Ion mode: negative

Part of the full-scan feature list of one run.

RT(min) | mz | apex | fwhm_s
1.21 | 142.996 | 2.4e1 | 11
1.24 | 137.006 | 1.3e1 | 6
1.26 | 306.779 | 1.7e1 | 9
1.26 | 148.898 | 1.1e1 | 8
1.26 | 242.859 | 1.1e1 | 9
1.28 | 143.899 | 1.7e1 | 9
1.28 | 307.782 | 1.1e1 | 10
1.33 | 376.810 | 2.0e1 | 8
1.34 | 402.933 | 1.3e1 | 7
1.36 | 178.888 | 1.1e1 | 11
1.36 | 163.889 | 1.0e1 | 17
1.39 | 306.785 | 1.5e1 | 11
1.39 | 142.897 | 1.5e1 | 4
1.39 | 308.780 | 1.1e1 | 7
1.41 | 244.855 | 1.1e1 | 12
1.43 | 354.996 | 2.4e1 | 8
1.43 | 179.045 | 1.7e1 | 5
1.43 | 620.005 | 1.4e1 | 13
1.43 | 145.894 | 1.0e1 | 9
1.45 | 910.031 | 2.5e1 | 3
1.45 | 548.824 | 2.1e1 | 10
1.45 | 456.777 | 1.9e1 | 9
1.45 | 429.947 | 1.8e1 | 10
1.45 | 230.932 | 9.9e0 | 6
1.46 | 435.952 | 2.5e1 | 6
1.46 | 546.834 | 2.2e1 | 5
1.46 | 247.938 | 1.8e1 | 16
1.46 | 562.848 | 1.4e1 | 8
1.46 | 557.828 | 9.7e0 | 13
1.50 | 418.802 | 1.7e1 | 7
1.50 | 565.046 | 1.6e1 | 7
1.53 | 140.898 | 1.5e1 | 15
1.53 | 575.788 | 8.8e0 | 7
1.53 | 116.961 | 8.1e0 | 16
1.56 | 257.927 | 2.3e1 | 6
1.58 | 490.958 | 2.4e1 | 6
1.58 | 256.929 | 2.2e1 | 8
1.58 | 510.837 | 1.6e1 | 9
1.58 | 274.923 | 1.4e1 | 8
1.58 | 178.843 | 1.4e1 | 6
1.60 | 143.893 | 1.2e1 | 7
1.62 | 414.917 | 1.9e1 | 7
1.62 | 116.927 | 1.1e1 | 11
1.62 | 325.856 | 6.1e0 | 7
1.63 | 649.731 | 9.1e0 | 7
1.67 | 140.898 | 1.4e1 | 8
1.67 | 299.791 | 8.1e0 | 6
1.68 | 163.888 | 1.0e1 | 13
1.70 | 142.897 | 1.6e1 | 8
1.70 | 148.900 | 1.0e1 | 19
1.70 | 178.847 | 9.0e0 | 10
1.73 | 306.779 | 1.7e1 | 13
1.75 | 242.860 | 1.4e1 | 9
1.75 | 190.889 | 1.4e1 | 15
1.75 | 102.947 | 1.2e1 | 6
1.79 | 394.928 | 2.2e1 | 7
1.79 | 392.939 | 1.7e1 | 6
1.79 | 391.937 | 1.5e1 | 7
1.79 | 143.895 | 1.3e1 | 9
1.80 | 270.864 | 9.1e0 | 10
1.82 | 111.013 | 9.1e0 | 6
1.85 | 302.784 | 1.7e1 | 17
1.85 | 190.884 | 1.3e1 | 8
1.89 | 307.784 | 1.2e1 | 12
1.89 | 176.853 | 1.1e1 | 10
1.94 | 301.780 | 6.1e0 | 7
1.96 | 143.901 | 1.5e1 | 7
1.97 | 116.925 | 1.3e1 | 10
1.99 | 145.897 | 1.3e1 | 12
1.99 | 305.783 | 9.1e0 | 7
1.99 | 187.885 | 7.1e0 | 11
1.99 | 238.867 | 5.5e0 | 11
2.01 | 246.860 | 1.3e1 | 6
2.04 | 308.786 | 1.4e1 | 7
2.06 | 300.784 | 9.1e0 | 9
2.07 | 310.783 | 1.0e1 | 16
2.09 | 307.776 | 1.2e1 | 4
2.09 | 612.144 | 1.0e1 | 10
2.11 | 306.786 | 1.6e1 | 7
2.13 | 306.076 | 1.5e1 | 15
2.14 | 102.948 | 9.1e0 | 13
2.14 | 192.886 | 5.1e0 | 6
2.18 | 146.897 | 2.5e1 | 36
2.18 | 190.887 | 1.4e1 | 10
2.18 | 301.788 | 9.1e0 | 15
2.19 | 684.183 | 2.3e1 | 6
2.19 | 247.941 | 2.1e1 | 19
2.19 | 302.786 | 1.7e1 | 13
2.19 | 508.922 | 6.2e0 | 9
2.21 | 142.889 | 1.1e1 | 8
2.21 | 238.864 | 5.2e0 | 8
2.24 | 240.859 | 1.2e1 | 5
2.26 | 306.782 | 1.8e1 | 7
2.30 | 187.885 | 7.1e0 | 12
2.33 | 401.006 | 1.3e1 | 6
2.33 | 102.949 | 8.3e0 | 8
2.35 | 299.782 | 1.3e1 | 9
2.41 | 451.970 | 1.6e1 | 5
2.41 | 178.841 | 1.4e1 | 12
2.43 | 357.996 | 1.4e1 | 6
